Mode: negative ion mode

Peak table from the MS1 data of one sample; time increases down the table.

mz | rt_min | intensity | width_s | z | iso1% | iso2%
160.839 | 9.28 | 1.8e1 | 4 | - | - | -
159.869 | 9.28 | 1.0e1 | 5 | - | - | -
217.864 | 9.28 | 1.0e1 | 5 | - | - | -
168.987 | 9.28 | 7.1e0 | 6 | - | - | -
127.868 | 9.29 | 2.6e1 | 6 | - | - | -
162.838 | 9.29 | 1.9e1 | 11 | - | - | -
168.838 | 9.29 | 1.1e1 | 8 | - | - | -
113.931 | 9.29 | 4.1e0 | 7 | - | - | -
531.089 | 9.29 | 3.4e1 | 9 | - | - | -
262.858 | 9.30 | 8.1e0 | 9 | - | - | -
180.859 | 9.30 | 6.3e0 | 4 | - | - | -
137.007 | 9.31 | 4.2e1 | 10 | - | - | -
646.995 | 9.31 | 1.1e1 | 3 | - | - | -
112.985 | 9.31 | 8.1e0 | 9 | - | - | -
136.894 | 9.34 | 1.5e1 | 7 | - | - | -
183.013 | 9.34 | 1.7e1 | 6 | - | - | -
172.868 | 9.35 | 1.4e1 | 6 | - | - | -
114.936 | 9.35 | 1.2e1 | 4 | - | - | -
510.026 | 9.35 | 1.1e1 | 4 | - | - | -
143.868 | 9.35 | 6.7e0 | 5 | - | - | -
178.975 | 9.36 | 1.2e1 | 11 | - | - | -
199.805 | 9.36 | 1.0e1 | 6 | - | - | -
219.858 | 9.36 | 6.1e0 | 5 | - | - | -
137.010 | 9.38 | 3.6e1 | 4 | - | - | -
236.101 | 9.38 | 1.5e1 | 7 | - | - | -
159.872 | 9.38 | 1.1e1 | 5 | - | - | -
144.926 | 9.39 | 1.0e1 | 4 | - | - | -
206.970 | 9.40 | 1.2e1 | 4 | - | - | -
135.895 | 9.40 | 8.1e0 | 9 | - | - | -
101.941 | 9.40 | 6.1e0 | 6 | - | - | -
127.869 | 9.40 | 2.7e1 | 3 | - | - | -
405.264 | 9.40 | 2.1e1 | 8 | - | - | -
125.924 | 9.40 | 1.3e1 | 4 | - | - | -
197.810 | 9.41 | 2.6e1 | 7 | - | - | -
126.878 | 9.42 | 4.1e0 | 5 | - | - | -
125.929 | 9.43 | 1.3e1 | 6 | - | - | -
160.840 | 9.44 | 1.9e1 | 7 | - | - | -
118.010 | 9.44 | 4.1e0 | 4 | - | - | -
161.860 | 9.45 | 1.9e1 | 4 | - | - | -
172.830 | 9.45 | 1.4e1 | 6 | - | - | -
339.197 | 9.45 | 1.3e1 | 3 | - | - | -
134.893 | 9.45 | 2.0e1 | 15 | - | - | -
153.867 | 9.46 | 8.1e0 | 9 | - | - | -
177.841 | 9.46 | 6.1e0 | 2 | - | - | -
143.986 | 9.46 | 4.1e0 | 4 | - | - | -
162.980 | 9.47 | 1.6e1 | 10 | - | - | -
151.870 | 9.48 | 5.4e0 | 11 | - | - | -
102.947 | 9.49 | 2.5e1 | 45 | - | - | -
236.107 | 9.49 | 1.5e1 | 5 | - | - | -
368.980 | 9.50 | 3.9e1 | 5 | - | - | -
127.874 | 9.50 | 2.3e1 | 4 | - | - | -
183.008 | 9.50 | 1.2e1 | 5 | - | - | -
187.848 | 9.50 | 7.1e0 | 4 | - | - | -
209.836 | 9.50 | 3.9e0 | 5 | - | - | -
368.971 | 9.51 | 3.4e1 | 8 | - | - | -
199.854 | 9.51 | 1.1e1 | 6 | - | - | -
122.895 | 9.51 | 1.3e1 | 3 | - | - | -
174.869 | 9.51 | 1.0e1 | 3 | - | - | -
141.869 | 9.51 | 8.1e0 | 4 | - | - | -
125.873 | 9.52 | 4.5e1 | 54 | - | - | -
127.868 | 9.52 | 2.4e1 | 15 | - | - | -
120.899 | 9.52 | 5.0e0 | 4 | - | - | -
168.988 | 9.53 | 7.3e0 | 3 | - | - | -
179.841 | 9.54 | 9.1e0 | 6 | - | - | -
134.987 | 9.55 | 1.1e1 | 21 | - | - | -
206.821 | 9.55 | 5.1e0 | 2 | - | - | -
117.925 | 9.56 | 2.9e1 | 17 | - | - | -
262.864 | 9.56 | 7.1e0 | 4 | - | - | -
168.837 | 9.56 | 1.9e1 | 9 | - | - | -
114.933 | 9.56 | 1.1e1 | 4 | - | - | -
112.984 | 9.56 | 9.1e0 | 17 | - | - | -
125.929 | 9.56 | 9.1e0 | 3 | - | - | -
146.933 | 9.57 | 1.4e1 | 4 | - | - | -
162.838 | 9.58 | 2.0e1 | 8 | - | - | -
163.850 | 9.58 | 1.0e1 | 4 | - | - | -
159.861 | 9.58 | 9.4e0 | 7 | - | - | -
198.876 | 9.58 | 4.1e0 | 4 | - | - | -
144.917 | 9.60 | 9.1e0 | 4 | - | - | -
168.985 | 9.60 | 8.1e0 | 4 | - | - | -
172.867 | 9.61 | 1.3e1 | 4 | - | - | -
164.835 | 9.62 | 1.0e1 | 8 | - | - | -
165.916 | 9.62 | 5.1e0 | 3 | - | - | -
405.265 | 9.63 | 2.4e1 | 10 | - | - | -
378.769 | 9.63 | 6.1e0 | 4 | - | - | -
293.171 | 9.63 | 4.1e0 | 4 | - | - | -
137.007 | 9.64 | 3.8e1 | 30 | - | - | -
183.014 | 9.64 | 1.4e1 | 6 | - | - | -
207.838 | 9.64 | 1.0e1 | 4 | - | - | -
103.920 | 9.65 | 1.5e1 | 14 | - | - | -
143.863 | 9.65 | 1.2e1 | 3 | - | - | -
168.990 | 9.65 | 9.1e0 | 4 | - | - | -
122.892 | 9.66 | 6.1e0 | 6 | - | - | -
172.827 | 9.67 | 2.0e1 | 10 | - | - | -
114.936 | 9.68 | 1.3e1 | 5 | - | - | -
146.934 | 9.69 | 1.1e1 | 6 | - | - | -
205.832 | 9.69 | 1.0e1 | 5 | - | - | -
159.866 | 9.69 | 9.1e0 | 4 | - | - | -
198.868 | 9.69 | 5.1e0 | 5 | - | - | -
180.870 | 9.70 | 6.1e0 | 5 | - | - | -
178.838 | 9.71 | 8.1e0 | 5 | - | - | -
177.843 | 9.71 | 7.1e0 | 4 | - | - | -
135.904 | 9.71 | 6.1e0 | 4 | - | - | -
174.820 | 9.72 | 7.1e0 | 3 | - | - | -
186.892 | 9.72 | 4.1e0 | 4 | - | - | -
151.879 | 9.72 | 8.1e0 | 4 | - | - | -
164.855 | 9.72 | 5.1e0 | 6 | - | - | -
160.841 | 9.73 | 2.5e1 | 7 | - | - | -
103.915 | 9.73 | 8.1e0 | 7 | - | - | -
135.896 | 9.73 | 6.5e0 | 4 | - | - | -
125.871 | 9.74 | 3.1e1 | 5 | - | - | -
100.930 | 9.74 | 2.5e1 | 15 | - | - | -
162.837 | 9.76 | 2.8e1 | 8 | - | - | -
199.858 | 9.76 | 1.4e1 | 4 | - | - | -
181.845 | 9.77 | 4.1e0 | 5 | - | - | -
118.927 | 9.78 | 1.2e1 | 6 | - | - | -
143.866 | 9.78 | 9.8e0 | 7 | - | - | -
157.858 | 9.78 | 8.1e0 | 5 | - | - | -
144.926 | 9.78 | 6.9e0 | 6 | - | - | -
187.856 | 9.78 | 5.1e0 | 6 | - | - | -
180.860 | 9.80 | 5.3e0 | 3 | - | - | -
368.965 | 9.82 | 2.9e1 | 3 | - | - | -
162.979 | 9.82 | 1.2e1 | 6 | - | - | -
134.981 | 9.82 | 7.1e0 | 5 | - | - | -
340.204 | 9.82 | 5.1e0 | 9 | - | - | -
117.928 | 9.83 | 2.8e1 | 9 | - | - | -
368.975 | 9.83 | 2.6e1 | 12 | - | - | -
195.810 | 9.83 | 2.2e1 | 4 | - | - | -
170.832 | 9.83 | 1.7e1 | 10 | - | - | -
163.860 | 9.83 | 1.6e1 | 11 | - | - | -
187.852 | 9.83 | 1.0e1 | 5 | - | - | -
123.905 | 9.83 | 9.1e0 | 3 | - | - | -
179.839 | 9.83 | 5.1e0 | 7 | - | - | -
199.804 | 9.84 | 1.6e1 | 2 | - | - | -
101.926 | 9.84 | 7.1e0 | 7 | - | - | -
195.807 | 9.86 | 2.0e1 | 11 | - | - | -
141.866 | 9.86 | 1.2e1 | 15 | - | - | -
162.837 | 9.89 | 2.2e1 | 5 | - | - | -
145.926 | 9.89 | 1.1e1 | 6 | - | - | -
127.868 | 9.89 | 2.0e1 | 7 | - | - | -
125.923 | 9.89 | 8.8e0 | 6 | - | - | -
118.997 | 9.89 | 6.1e0 | 4 | - | - | -
183.013 | 9.90 | 1.3e1 | 7 | - | - | -
152.900 | 9.90 | 4.1e0 | 8 | - | - | -
134.892 | 9.91 | 2.1e1 | 9 | - | - | -
153.870 | 9.91 | 9.1e0 | 6 | - | - | -
215.875 | 9.91 | 5.4e0 | 4 | - | - | -
160.838 | 9.92 | 2.3e1 | 4 | - | - | -
207.838 | 9.92 | 9.1e0 | 4 | - | - | -
486.280 | 9.93 | 4.1e0 | 4 | - | - | -
162.841 | 9.94 | 2.3e1 | 8 | - | - | -
174.820 | 9.94 | 4.1e0 | 5 | - | - | -
151.879 | 9.94 | 7.3e0 | 6 | - | - | -
112.989 | 9.94 | 6.1e0 | 5 | - | - | -
160.843 | 9.96 | 2.6e1 | 4 | - | - | -
112.982 | 9.97 | 8.1e0 | 5 | - | - | -
102.947 | 9.98 | 2.9e1 | 37 | - | - | -
199.801 | 9.98 | 1.4e1 | 3 | - | - | -
162.834 | 10.00 | 1.9e1 | 5 | - | - | -
170.833 | 10.00 | 1.8e1 | 5 | - | - | -
177.841 | 10.00 | 9.3e0 | 3 | - | - | -
207.828 | 10.00 | 9.1e0 | 5 | - | - | -
195.812 | 10.00 | 2.3e1 | 6 | - | - | -
174.835 | 10.00 | 1.1e1 | 4 | - | - | -
159.865 | 10.01 | 1.6e1 | 6 | - | - | -
178.974 | 10.01 | 9.1e0 | 5 | - | - | -
165.852 | 10.01 | 6.1e0 | 6 | - | - | -
160.839 | 10.03 | 2.8e1 | 4 | - | - | -
195.807 | 10.03 | 2.6e1 | 4 | - | - | -
162.977 | 10.03 | 1.0e1 | 4 | - | - | -
162.838 | 10.04 | 2.5e1 | 6 | - | - | -
183.009 | 10.04 | 1.6e1 | 6 | - | - | -
217.862 | 10.04 | 9.1e0 | 6 | - | - | -
653.311 | 10.05 | 8.1e0 | 2 | - | - | -
206.815 | 10.05 | 3.0e0 | 4 | - | - | -
145.927 | 10.06 | 1.0e1 | 4 | - | - | -
676.345 | 10.06 | 4.1e0 | 4 | - | - | -
151.921 | 10.06 | 3.0e0 | 4 | - | - | -
187.840 | 10.07 | 7.1e0 | 4 | - | - | -
134.887 | 10.08 | 1.8e1 | 7 | - | - | -
114.935 | 10.08 | 1.6e1 | 10 | - | - | -
141.870 | 10.08 | 1.3e1 | 5 | - | - | -
183.013 | 10.08 | 1.3e1 | 4 | - | - | -
127.869 | 10.09 | 3.1e1 | 7 | - | - | -
122.893 | 10.09 | 7.1e0 | 3 | - | - | -
125.873 | 10.10 | 3.7e1 | 26 | - | - | -
117.926 | 10.11 | 2.2e1 | 15 | - | - | -
174.830 | 10.11 | 1.2e1 | 4 | - | - | -
137.007 | 10.12 | 3.6e1 | 14 | - | - | -
197.808 | 10.13 | 3.7e1 | 7 | - | - | -
160.842 | 10.13 | 3.0e1 | 18 | - | - | -
176.860 | 10.13 | 6.1e0 | 3 | - | - | -
118.992 | 10.14 | 7.1e0 | 7 | - | - | -
178.972 | 10.16 | 9.1e0 | 7 | - | - | -
262.855 | 10.16 | 7.1e0 | 3 | - | - | -
199.801 | 10.16 | 1.6e1 | 7 | - | - | -
405.266 | 10.17 | 4.0e1 | 5 | - | - | -
150.903 | 10.17 | 6.1e0 | 5 | - | - | -
153.866 | 10.17 | 6.1e0 | 6 | - | - | -
162.837 | 10.19 | 2.5e1 | 6 | - | - | -
339.201 | 10.19 | 2.3e1 | 6 | - | - | -
206.971 | 10.19 | 1.4e1 | 4 | - | - | -
183.012 | 10.19 | 1.2e1 | 5 | - | - | -
101.938 | 10.19 | 1.2e1 | 7 | - | - | -
134.984 | 10.21 | 9.1e0 | 4 | - | - | -
134.896 | 10.22 | 1.9e1 | 4 | - | - | -
143.989 | 10.22 | 7.1e0 | 5 | - | - | -
184.863 | 10.22 | 6.1e0 | 5 | - | - | -
117.928 | 10.22 | 2.2e1 | 5 | - | - | -
159.869 | 10.22 | 1.5e1 | 5 | - | - | -
197.805 | 10.24 | 3.1e1 | 5 | - | - | -
249.150 | 10.24 | 1.9e1 | 7 | - | - | -
172.829 | 10.24 | 1.9e1 | 4 | - | - | -
265.151 | 10.26 | 9.9e0 | 3 | - | - | -
113.928 | 10.26 | 4.1e0 | 4 | - | - | -
405.269 | 10.27 | 3.7e1 | 5 | - | - | -
155.867 | 10.27 | 8.6e0 | 3 | - | - | -
141.869 | 10.27 | 1.1e1 | 4 | - | - | -
207.838 | 10.27 | 1.1e1 | 6 | - | - | -
182.871 | 10.27 | 9.1e0 | 5 | - | - | -
146.933 | 10.28 | 1.1e1 | 5 | - | - | -
134.986 | 10.28 | 1.0e1 | 4 | - | - | -
272.799 | 10.28 | 7.1e0 | 3 | - | - | -
103.922 | 10.29 | 1.3e1 | 7 | - | - | -
178.979 | 10.29 | 9.1e0 | 4 | - | - | -
117.925 | 10.30 | 2.8e1 | 8 | - | - | -
170.832 | 10.30 | 1.7e1 | 6 | - | - | -
104.928 | 10.31 | 3.9e0 | 6 | - | - | -
113.925 | 10.31 | 3.0e0 | 3 | - | - | -
122.894 | 10.32 | 1.0e1 | 6 | - | - | -
262.860 | 10.32 | 5.1e0 | 4 | - | - | -
103.918 | 10.33 | 1.8e1 | 5 | - | - | -
114.928 | 10.33 | 9.1e0 | 4 | - | - | -
199.799 | 10.33 | 1.8e1 | 6 | - | - | -
125.877 | 10.34 | 3.0e1 | 3 | - | - | -
249.154 | 10.34 | 1.6e1 | 4 | - | - | -
485.284 | 10.34 | 1.3e1 | 4 | - | - | -
405.263 | 10.35 | 4.2e1 | 6 | - | - | -
118.922 | 10.35 | 9.9e0 | 3 | - | - | -
137.009 | 10.36 | 3.6e1 | 13 | - | - | -
195.810 | 10.36 | 3.2e1 | 19 | - | - | -
162.981 | 10.36 | 1.7e1 | 9 | - | - | -
160.845 | 10.37 | 2.6e1 | 5 | - | - | -
135.897 | 10.37 | 7.1e0 | 4 | - | - | -
368.967 | 10.37 | 6.1e0 | 3 | - | - | -
653.298 | 10.38 | 6.1e0 | 5 | - | - | -
183.014 | 10.38 | 1.4e1 | 13 | - | - | -
169.877 | 10.38 | 4.1e0 | 7 | - | - | -
162.840 | 10.40 | 2.7e1 | 6 | - | - | -
127.869 | 10.40 | 2.6e1 | 14 | - | - | -
206.970 | 10.40 | 1.2e1 | 10 | - | - | -
125.873 | 10.41 | 4.4e1 | 6 | - | - | -
405.267 | 10.41 | 3.8e1 | 6 | 1 | 24 | -
118.992 | 10.41 | 8.7e0 | 8 | - | - | -
157.865 | 10.41 | 7.5e0 | 5 | - | - | -
178.866 | 10.41 | 7.1e0 | 5 | - | - | -
145.932 | 10.42 | 1.1e1 | 8 | - | - | -
134.988 | 10.42 | 8.1e0 | 5 | - | - | -
174.828 | 10.43 | 1.0e1 | 4 | - | - | -
112.986 | 10.43 | 1.0e1 | 7 | - | - | -
101.943 | 10.43 | 7.7e0 | 3 | - | - | -
425.100 | 10.44 | 5.1e0 | 6 | - | - | -
125.927 | 10.44 | 1.8e1 | 10 | - | - | -
207.835 | 10.45 | 1.3e1 | 8 | - | - | -
127.873 | 10.47 | 2.7e1 | 3 | - | - | -
199.801 | 10.47 | 1.4e1 | 2 | - | - | -
164.841 | 10.47 | 1.1e1 | 3 | - | - | -
219.854 | 10.48 | 7.1e0 | 4 | - | - | -
170.830 | 10.49 | 2.2e1 | 16 | - | - | -
160.843 | 10.49 | 2.6e1 | 3 | - | - | -
117.926 | 10.49 | 2.3e1 | 10 | - | - | -
103.921 | 10.49 | 1.6e1 | 7 | - | - | -
162.978 | 10.49 | 1.3e1 | 5 | - | - | -
134.893 | 10.50 | 2.7e1 | 19 | - | - | -
114.930 | 10.50 | 1.3e1 | 3 | - | - | -
173.871 | 10.50 | 1.1e1 | 4 | - | - | -
201.856 | 10.50 | 4.1e0 | 4 | - | - | -
152.901 | 10.51 | 3.0e0 | 5 | - | - | -
405.263 | 10.53 | 3.9e1 | 4 | 1 | 31 | -
127.869 | 10.53 | 2.3e1 | 5 | - | - | -
102.951 | 10.53 | 2.2e1 | 7 | - | - | -
172.828 | 10.53 | 2.1e1 | 4 | - | - | -
163.845 | 10.53 | 8.1e0 | 3 | - | - | -
178.859 | 10.53 | 5.1e0 | 6 | - | - | -
137.006 | 10.54 | 4.0e1 | 20 | - | - | -
161.862 | 10.55 | 1.7e1 | 5 | - | - | -
183.013 | 10.55 | 1.1e1 | 5 | - | - | -
153.868 | 10.55 | 8.1e0 | 8 | - | - | -
195.812 | 10.56 | 3.0e1 | 5 | - | - | -
188.888 | 10.56 | 4.3e0 | 5 | - | - | -
129.930 | 10.56 | 3.0e0 | 5 | - | - | -
112.982 | 10.57 | 1.2e1 | 3 | - | - | -
200.854 | 10.58 | 9.0e0 | 4 | - | - | -
325.181 | 10.58 | 7.1e0 | 4 | - | - | -
187.985 | 10.58 | 7.1e0 | 5 | - | - | -
160.841 | 10.59 | 3.6e1 | 8 | - | - | -
100.930 | 10.59 | 2.2e1 | 8 | - | - | -
265.141 | 10.59 | 1.6e1 | 3 | - | - | -
183.017 | 10.59 | 1.4e1 | 3 | - | - | -
339.194 | 10.61 | 2.9e1 | 7 | - | - | -
114.935 | 10.61 | 2.0e1 | 3 | - | - | -
112.986 | 10.61 | 1.1e1 | 3 | - | - | -
118.928 | 10.61 | 1.1e1 | 6 | - | - | -
113.932 | 10.61 | 5.1e0 | 5 | - | - | -
293.173 | 10.61 | 5.1e0 | 3 | - | - | -
197.809 | 10.62 | 3.8e1 | 31 | - | - | -
141.866 | 10.62 | 1.7e1 | 5 | - | - | -
117.930 | 10.64 | 2.4e1 | 6 | - | - | -
207.834 | 10.64 | 1.3e1 | 5 | - | - | -
134.986 | 10.64 | 1.2e1 | 13 | - | - | -
195.816 | 10.65 | 2.7e1 | 4 | - | - | -
155.868 | 10.65 | 6.1e0 | 5 | - | - | -
188.854 | 10.66 | 8.7e0 | 6 | - | - | -
405.265 | 10.66 | 3.5e1 | 10 | - | - | -
187.984 | 10.67 | 5.1e0 | 4 | - | - | -
103.919 | 10.68 | 1.1e1 | 13 | - | - | -
101.932 | 10.68 | 8.8e0 | 4 | - | - | -
201.806 | 10.69 | 5.2e0 | 7 | - | - | -
125.872 | 10.70 | 3.8e1 | 15 | - | - | -
206.969 | 10.71 | 1.4e1 | 9 | - | - | -
217.864 | 10.71 | 6.1e0 | 5 | - | - | -
339.203 | 10.71 | 3.1e1 | 6 | - | - | -
168.841 | 10.72 | 1.6e1 | 6 | - | - | -
179.846 | 10.72 | 8.7e0 | 12 | - | - | -
160.839 | 10.73 | 2.6e1 | 5 | - | - | -
170.836 | 10.73 | 2.3e1 | 6 | - | - | -
145.927 | 10.73 | 1.2e1 | 3 | - | - | -
163.855 | 10.73 | 1.2e1 | 3 | - | - | -
195.808 | 10.74 | 3.1e1 | 9 | - | - | -
162.837 | 10.74 | 2.8e1 | 24 | - | - | -
112.985 | 10.74 | 1.0e1 | 7 | - | - | -
146.936 | 10.74 | 1.0e1 | 6 | - | - | -
135.891 | 10.74 | 5.1e0 | 3 | - | - | -
117.930 | 10.76 | 1.7e1 | 3 | - | - | -
162.977 | 10.76 | 1.0e1 | 4 | - | - | -
155.865 | 10.76 | 7.1e0 | 6 | - | - | -
205.843 | 10.77 | 1.1e1 | 11 | - | - | -
293.177 | 10.78 | 5.1e0 | 5 | - | - | -
117.926 | 10.79 | 2.5e1 | 13 | - | - | -
265.148 | 10.79 | 1.6e1 | 4 | - | - | -
118.992 | 10.79 | 7.1e0 | 3 | - | - | -
216.852 | 10.79 | 6.1e0 | 4 | - | - | -
170.831 | 10.80 | 2.6e1 | 8 | - | - | -
137.009 | 10.81 | 3.5e1 | 14 | - | - | -
199.809 | 10.81 | 1.4e1 | 5 | - | - | -
137.006 | 10.82 | 3.7e1 | 13 | - | - | -
178.978 | 10.82 | 8.5e0 | 5 | - | - | -
172.829 | 10.82 | 2.1e1 | 4 | - | - | -
141.867 | 10.82 | 1.6e1 | 13 | - | - | -
122.894 | 10.82 | 6.1e0 | 10 | - | - | -
125.926 | 10.83 | 1.1e1 | 6 | - | - | -
206.829 | 10.84 | 5.8e0 | 4 | - | - | -
168.834 | 10.85 | 1.4e1 | 5 | - | - | -
157.866 | 10.85 | 6.1e0 | 9 | - | - | -
145.928 | 10.86 | 9.1e0 | 7 | - | - | -
207.838 | 10.87 | 8.9e0 | 4 | - | - | -
103.918 | 10.87 | 1.1e1 | 6 | - | - | -
195.812 | 10.88 | 3.2e1 | 11 | - | - | -
172.833 | 10.88 | 1.9e1 | 4 | - | - | -
160.843 | 10.89 | 3.2e1 | 10 | - | - | -
103.921 | 10.89 | 9.1e0 | 9 | - | - | -
256.086 | 10.90 | 5.1e0 | 3 | - | - | -
164.836 | 10.91 | 1.4e1 | 4 | - | - | -
172.828 | 10.92 | 1.9e1 | 8 | - | - | -
174.828 | 10.92 | 9.6e0 | 5 | - | - | -
297.151 | 10.93 | 1.3e1 | 4 | - | - | -
125.871 | 10.93 | 3.0e1 | 3 | - | - | -
170.826 | 10.93 | 2.3e1 | 3 | - | - | -
114.936 | 10.93 | 1.5e1 | 10 | - | - | -
199.800 | 10.94 | 2.5e1 | 15 | - | - | -
145.926 | 10.94 | 1.1e1 | 4 | - | - | -
159.867 | 10.95 | 1.4e1 | 9 | - | - | -
112.985 | 10.95 | 1.3e1 | 5 | - | - | -
187.973 | 10.95 | 8.1e0 | 8 | - | - | -
155.872 | 10.95 | 6.1e0 | 5 | - | - | -
137.007 | 10.96 | 3.4e1 | 5 | - | - | -
216.855 | 10.97 | 1.0e1 | 3 | - | - | -
218.863 | 10.97 | 6.1e0 | 4 | - | - | -
168.989 | 10.98 | 4.1e0 | 10 | - | - | -
197.809 | 10.98 | 4.5e1 | 5 | - | - | -
183.015 | 10.98 | 1.5e1 | 9 | - | - | -
162.837 | 10.99 | 3.1e1 | 5 | - | - | -
146.938 | 11.00 | 1.0e1 | 4 | - | - | -
134.987 | 11.00 | 1.0e1 | 9 | - | - | -
118.994 | 11.00 | 1.0e1 | 8 | - | - | -
339.200 | 11.02 | 2.3e1 | 8 | - | - | -
265.147 | 11.02 | 1.8e1 | 6 | - | - | -
153.868 | 11.02 | 1.2e1 | 3 | - | - | -
127.904 | 11.04 | 7.1e0 | 3 | - | - | -
162.982 | 11.04 | 1.3e1 | 9 | - | - | -
208.813 | 11.04 | 5.5e0 | 6 | - | - | -
209.841 | 11.04 | 4.1e0 | 6 | - | - | -
160.840 | 11.05 | 3.1e1 | 12 | - | - | -
102.948 | 11.05 | 2.7e1 | 26 | - | - | -
183.008 | 11.06 | 1.5e1 | 7 | - | - | -
161.860 | 11.07 | 1.7e1 | 5 | - | - | -
379.201 | 11.07 | 5.1e0 | 3 | - | - | -
127.871 | 11.08 | 2.5e1 | 6 | - | - | -
311.168 | 11.08 | 8.1e0 | 5 | - | - | -
125.873 | 11.09 | 3.8e1 | 36 | - | - | -
134.983 | 11.09 | 8.1e0 | 7 | - | - | -
